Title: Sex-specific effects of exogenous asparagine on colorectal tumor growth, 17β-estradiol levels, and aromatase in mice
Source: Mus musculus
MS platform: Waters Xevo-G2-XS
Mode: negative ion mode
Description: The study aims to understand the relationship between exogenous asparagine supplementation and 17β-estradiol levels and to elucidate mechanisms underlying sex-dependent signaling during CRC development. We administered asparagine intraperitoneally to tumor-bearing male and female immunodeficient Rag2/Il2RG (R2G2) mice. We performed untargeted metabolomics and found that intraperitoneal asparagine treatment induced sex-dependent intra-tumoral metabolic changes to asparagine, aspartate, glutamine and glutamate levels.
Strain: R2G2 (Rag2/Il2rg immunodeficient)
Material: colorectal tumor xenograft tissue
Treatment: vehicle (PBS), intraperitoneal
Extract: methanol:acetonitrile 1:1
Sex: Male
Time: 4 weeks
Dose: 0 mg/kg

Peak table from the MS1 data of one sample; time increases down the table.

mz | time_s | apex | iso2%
721.472 | 38 | 2.3e3 | -
755.552 | 38 | 2.0e3 | -
187.017 | 38 | 1.6e3 | -
665.348 | 38 | 1.3e3 | -
923.769 | 38 | 1.2e3 | -
178.023 | 38 | 1.1e3 | -
659.500 | 39 | 7.5e3 | -
697.475 | 39 | 4.8e3 | -
205.194 | 39 | 4.7e3 | -
713.495 | 39 | 2.5e3 | -
543.414 | 39 | 2.3e3 | -
591.534 | 39 | 2.1e3 | -
685.515 | 39 | 2.0e3 | -
978.881 | 39 | 2.0e3 | -
180.522 | 39 | 1.9e3 | -
599.354 | 39 | 1.6e3 | -
521.489 | 39 | 1.4e3 | -
924.830 | 39 | 1.4e3 | -
695.593 | 39 | 1.1e3 | -
229.195 | 39 | 7.5e3 | -
191.178 | 39 | 6.4e3 | -
835.554 | 39 | 4.3e3 | -
974.849 | 39 | 3.4e3 | -
679.464 | 39 | 3.3e3 | -
976.865 | 39 | 3.2e3 | -
671.460 | 39 | 3.1e3 | -
589.515 | 39 | 2.9e3 | -
833.536 | 39 | 2.2e3 | -
837.564 | 39 | 1.6e3 | -
565.515 | 39 | 6.3e3 | -
254.981 | 39 | 6.1e3 | -
174.020 | 39 | 5.2e3 | -
587.498 | 39 | 4.3e3 | -
156.994 | 39 | 4.2e3 | -
453.262 | 39 | 4.0e3 | -
649.443 | 39 | 2.3e3 | -
177.163 | 39 | 1.6e3 | -
215.054 | 39 | 1.2e3 | -
325.216 | 40 | 7.8e3 | -
605.452 | 40 | 7.7e3 | -
